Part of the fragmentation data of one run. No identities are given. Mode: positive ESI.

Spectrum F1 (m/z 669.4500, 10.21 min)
90.974 (3.3), 158.961 (9.6), 226.947 (13.5), 265.957 (3.4), 389.236 (2.1), 447.280 (2.1), 633.323 (2.3), 633.825 (2.6), 648.083 (1.9), 665.937 (6.6), 666.187 (17.5), 666.440 (14.1), 666.605 (2.5), 666.692 (7.6), 666.943 (5.5), 667.189 (2.2), 667.441 (4.7), 667.545 (2.0), 667.603 (1.8), 667.745 (2.8), 667.925 (4.1), 669.451 (100.0)

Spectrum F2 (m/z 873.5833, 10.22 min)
117.088 (0.6), 175.129 (0.6), 186.118 (0.5), 389.244 (0.6), 447.281 (0.9), 505.320 (0.9), 563.360 (0.9), 621.402 (0.9), 679.443 (0.9), 737.485 (0.8), 795.529 (0.6), 873.583 (100.0)

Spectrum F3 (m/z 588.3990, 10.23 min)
313.190 (42.0), 371.231 (31.8), 380.233 (46.2), 389.245 (68.1), 409.259 (36.4), 438.279 (37.8), 447.282 (83.5), 453.243 (36.3), 467.296 (42.8), 505.324 (100.0), 525.332 (28.7), 563.364 (81.5)

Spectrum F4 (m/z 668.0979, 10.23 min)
158.959 (5.5), 226.947 (11.6), 331.201 (2.3), 365.126 (2.3), 505.322 (2.5), 611.386 (2.0), 635.160 (2.8), 664.446 (5.5), 665.001 (2.7), 665.222 (2.0), 665.362 (2.4), 665.439 (4.1), 665.651 (3.0), 665.935 (12.0), 666.192 (19.7), 666.441 (17.3), 668.100 (100.0)

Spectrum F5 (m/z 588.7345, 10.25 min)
175.129 (28.5), 313.190 (35.4), 331.204 (25.5), 389.240 (73.3), 409.256 (44.8), 438.277 (47.6), 438.776 (23.5), 447.282 (100.0), 448.286 (27.8), 467.303 (25.9), 505.323 (75.1), 506.326 (29.6), 563.363 (59.0), 564.371 (29.0)

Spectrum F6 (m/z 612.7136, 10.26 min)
158.960 (2.6), 226.944 (2.6), 589.385 (3.5), 589.717 (3.3), 590.052 (84.7), 590.386 (100.0), 590.721 (54.2), 591.056 (21.3), 591.388 (6.1), 591.722 (2.3), 609.391 (2.9), 609.731 (4.9), 610.415 (2.1)

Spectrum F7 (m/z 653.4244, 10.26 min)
158.960 (4.3), 226.946 (8.6), 243.936 (2.8), 337.097 (100.0), 338.101 (18.8), 635.153 (2.3), 653.422 (64.3)

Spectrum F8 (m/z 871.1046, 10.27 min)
99.079 (39.3), 117.088 (82.9), 157.100 (35.7), 157.118 (43.1), 175.129 (46.7), 186.119 (52.3), 233.168 (34.6), 273.179 (27.5), 331.201 (27.9), 389.243 (62.7), 447.279 (95.8), 505.319 (79.8), 563.362 (100.0), 564.362 (27.5), 621.402 (97.3), 622.404 (42.6), 679.446 (99.3), 680.443 (29.2), 737.486 (82.5), 738.484 (44.2), 795.519 (57.4), 853.564 (60.4)

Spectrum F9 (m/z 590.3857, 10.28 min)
389.241 (0.6), 447.280 (0.7), 505.323 (0.5), 563.363 (0.7), 590.386 (100.0)

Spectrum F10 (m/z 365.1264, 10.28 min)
90.975 (100.0), 158.960 (67.9), 163.027 (4.6), 226.946 (24.8), 243.094 (9.8), 365.126 (79.5)

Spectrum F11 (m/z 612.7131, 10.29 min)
216.921 (2.1), 226.946 (3.4), 589.377 (3.7), 589.732 (3.5), 590.052 (83.4), 590.280 (2.2), 590.385 (100.0), 590.721 (60.2), 591.052 (29.0), 591.390 (6.6), 591.709 (2.3), 609.400 (11.7), 609.736 (22.3), 610.061 (11.8), 610.400 (3.2), 610.737 (2.2)

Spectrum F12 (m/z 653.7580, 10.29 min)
158.960 (6.5), 226.946 (11.5), 243.934 (3.2), 337.096 (100.0), 338.101 (20.4), 339.104 (2.6), 653.758 (69.1)

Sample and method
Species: Homo sapiens
Instrument: impact
Sample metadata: material: feces; extract: methanol-water (1:1); method: C18 reverse phase, positive ESI, Bruker Maxis Impact; clinical group: healthy
Data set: SEED Grants - - Fecal
Keywords: GNPS, SEED Grants, Metabolomics, Fecal
